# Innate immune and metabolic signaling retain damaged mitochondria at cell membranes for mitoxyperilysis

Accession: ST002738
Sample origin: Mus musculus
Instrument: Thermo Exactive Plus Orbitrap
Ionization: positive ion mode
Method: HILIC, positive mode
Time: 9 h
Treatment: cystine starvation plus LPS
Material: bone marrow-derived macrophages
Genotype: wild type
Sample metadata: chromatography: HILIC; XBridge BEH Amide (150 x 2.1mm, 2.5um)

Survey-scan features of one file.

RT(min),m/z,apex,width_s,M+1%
12.86,260.1849,9.9e5,12,-
12.86,202.1071,8.1e5,31,11
12.86,132.1018,4.5e5,14,-
12.86,184.0966,3.4e5,34,-
12.86,174.9532,2.4e5,19,-
12.86,237.1956,2.1e5,12,-
12.86,173.9847,1.9e5,57,-
12.90,157.1334,2.0e6,12,8
12.90,172.1565,1.4e6,10,11
12.90,98.5119,7.1e5,19,-
12.90,155.1541,5.0e5,12,-
12.90,173.1646,4.9e5,12,-
12.90,139.0024,3.7e5,389,-
12.90,110.0199,3.4e5,17,-
12.90,98.0963,3.1e5,17,-
12.90,165.1393,2.5e5,34,-
12.90,184.9329,1.9e5,22,-
12.94,601.3336,1.0e6,10,-
12.94,341.3039,6.4e5,10,-
12.94,130.0651,1.9e5,12,-
12.98,318.1802,1.2e6,17,16
12.98,581.3072,9.9e5,12,-
12.98,587.3543,7.4e5,10,38
12.98,603.2917,4.3e5,10,-
12.98,132.1382,2.1e5,10,-
13.02,377.1444,1.0e6,12,18
13.02,125.1072,8.6e5,12,-
13.02,213.1958,7.6e5,12,-
13.02,90.0629,5.0e5,121,-
13.02,169.1333,2.7e5,17,-
13.02,599.3178,2.7e5,10,-
13.06,599.5471,2.7e6,14,31
13.06,292.1018,2.4e6,14,12
13.06,700.5694,7.0e5,12,44
13.06,862.6211,5.0e5,12,48
13.06,520.5080,4.8e5,10,-
13.06,585.3387,4.4e5,10,-
13.06,239.2112,2.6e5,10,-
13.06,538.5187,2.4e5,12,-
13.06,588.8550,2.3e5,10,-
13.06,309.1566,2.3e5,7,-
13.10,166.0861,1.8e5,52,-
13.14,246.2057,2.1e6,19,13
13.14,187.1439,1.3e6,12,9
13.14,221.1693,6.9e5,12,-
13.14,119.0348,4.9e5,7,-
13.14,120.0806,4.2e5,33,-
13.14,110.0344,4.1e5,7,-
13.14,206.1748,2.2e5,10,-
13.14,271.2373,1.8e5,14,-
13.18,184.1442,7.1e5,10,-
13.18,272.1848,6.3e5,17,-
13.18,253.1903,3.1e5,14,-
13.22,291.0690,2.7e6,23,11
13.22,285.0820,2.3e6,26,12
13.22,559.1492,2.0e6,12,20
13.22,465.3441,1.4e6,7,-
13.22,391.0523,1.4e6,92,-
13.22,314.1448,1.2e6,33,-
13.22,270.0847,9.8e5,33,-
13.22,442.0585,7.4e5,89,-
13.22,228.0973,7.2e5,14,-
13.22,395.0463,6.9e5,113,-
13.22,225.1956,6.0e5,9,-
13.22,87.0916,4.8e5,52,-
13.22,325.1245,2.5e5,9,-
13.22,266.0876,2.3e5,14,-
13.22,382.1458,2.2e5,21,-
13.22,255.0718,2.2e5,9,-
13.22,716.0580,2.1e5,82,-
13.22,358.9828,2.1e5,26,-
13.22,91.6218,2.0e5,12,-
13.22,172.1693,1.9e5,9,-
13.22,660.0615,1.8e5,40,-
13.22,283.0665,1.8e5,9,-
13.22,710.0671,1.8e5,12,-
13.26,441.2445,2.0e6,7,19
13.26,187.1261,7.1e5,406,-
13.26,161.1170,7.1e5,406,-
13.26,496.1778,6.1e5,12,-
13.26,149.0232,5.0e5,399,-
13.26,328.1371,4.1e5,33,-
13.26,307.2663,3.8e5,9,-
13.26,120.0191,2.8e5,33,-
13.26,137.0909,2.8e5,7,-
13.26,136.0376,2.5e5,30,-
13.26,307.0429,2.3e5,28,-
13.26,141.9991,2.0e5,33,-
13.26,133.0492,2.0e5,33,-
13.26,343.1349,1.9e5,14,-
13.26,566.9204,1.9e5,42,-
13.26,137.0119,1.8e5,16,-
13.30,165.1369,5.8e5,399,-
13.30,267.1671,3.7e5,26,-
13.30,84.0807,3.2e5,26,-
13.30,404.2531,3.1e5,9,-
13.30,99.0915,2.5e5,9,-
13.33,297.1257,1.0e6,28,17
13.33,165.1394,2.2e5,19,-
13.33,213.1593,2.1e5,21,-
13.37,86.0963,2.6e6,14,-
13.37,368.1725,6.8e5,26,18
13.37,354.1759,5.2e5,9,-
13.37,197.1646,4.6e5,12,-
13.37,102.0912,4.6e5,14,-
13.37,157.0129,4.2e5,399,-
13.37,285.2163,3.2e5,14,-
13.37,251.0689,2.8e5,12,-
13.37,85.0645,2.4e5,14,-
13.41,137.0035,1.4e6,21,6
13.41,266.1378,7.9e5,9,-
13.41,88.0868,4.3e5,9,-
13.41,406.2146,3.1e5,12,-
13.41,144.1129,2.8e5,9,-
13.41,88.0504,2.7e5,12,-
13.41,712.0641,2.7e5,92,-
13.41,164.1389,2.6e5,45,-
13.41,339.0462,2.5e5,116,-
13.41,495.0618,2.5e5,23,-
13.45,446.0526,2.2e6,57,-
13.45,444.0556,2.0e6,57,-
13.45,265.1539,2.0e6,31,16
13.45,448.0497,1.6e6,87,-
13.45,393.0493,1.4e6,94,-
13.45,499.0559,9.2e5,50,-
13.45,137.0623,7.2e5,33,-
13.45,497.0588,6.9e5,47,-
13.45,389.0553,6.5e5,92,-
13.45,501.0530,5.9e5,54,-
13.45,73.0759,3.3e5,12,-
13.45,137.0237,2.3e5,30,-
13.45,137.0660,2.2e5,12,-
13.45,137.0254,2.1e5,33,-
13.49,137.0032,1.3e6,14,7
13.49,123.1166,1.2e6,9,-
13.49,111.0915,1.1e6,28,-
13.49,184.1693,9.1e5,14,-
13.49,141.1021,4.7e5,14,-
13.49,213.0754,3.7e5,384,-
13.49,714.0611,3.1e5,73,-
13.49,137.0132,2.3e5,21,-
13.53,60.0446,1.2e6,101,-
13.53,137.0871,1.1e6,26,-
13.53,513.2657,7.1e5,16,22
13.53,719.0553,6.4e5,94,-
13.53,244.1536,5.8e5,14,-
13.53,168.1380,3.9e5,14,-
13.53,88.0635,3.8e5,83,-
13.53,112.0755,3.1e5,12,-
13.53,334.1208,3.0e5,14,-
13.53,171.1318,2.3e5,19,-
13.53,273.1800,1.9e5,9,-
13.57,72.0807,9.3e5,14,-
13.57,113.1072,3.0e5,74,-
13.57,553.0580,2.5e5,56,-
13.57,581.3250,2.4e5,9,-
13.57,137.0677,2.1e5,28,-
13.57,137.0904,1.8e5,14,-
13.57,290.0860,1.8e5,19,-
13.61,185.1282,6.6e5,19,-
13.61,204.1227,2.9e5,14,-
13.61,503.0502,2.9e5,54,-
13.61,314.0906,2.8e5,19,-
13.61,255.1736,2.7e5,389,-
13.61,259.2050,2.6e5,138,-
13.61,67.0289,2.3e5,33,-
13.61,179.0635,2.1e5,156,-
13.65,281.1157,2.0e6,12,-
13.65,116.1068,3.7e5,24,-
13.65,733.9554,3.7e5,26,85
13.65,226.0738,2.6e5,12,-
13.65,191.0482,2.3e5,12,-
13.65,136.0380,2.0e5,12,-
13.65,719.9395,1.8e5,12,54
13.69,173.1647,9.3e5,9,-
13.69,720.9477,3.0e5,26,-
13.69,692.9157,2.3e5,12,90
13.73,274.0913,2.2e6,14,12
13.73,292.1018,1.5e6,14,14
13.73,157.1334,1.3e6,12,6
13.73,669.8963,9.3e5,12,81
13.73,689.8916,7.3e5,9,72
13.73,819.2845,4.8e5,14,41
13.73,680.8858,3.4e5,12,78
13.73,165.1394,3.1e5,82,-
13.73,700.5691,2.7e5,12,-
13.73,554.0553,2.5e5,82,-
13.73,205.0897,2.3e5,31,-
13.73,104.1200,1.9e5,10,-
13.73,657.2327,1.8e5,12,-
13.73,701.3841,1.8e5,9,-
13.73,705.8602,1.8e5,12,85
13.76,60.0809,4.1e5,10,-
13.76,465.3442,2.7e5,10,-
13.80,104.0791,7.0e5,10,-
13.80,450.0467,5.6e5,89,-
13.80,721.4492,1.9e5,29,47
13.80,146.1174,1.9e5,26,-
13.84,136.0755,8.2e5,12,-
13.84,117.1133,3.2e5,7,-
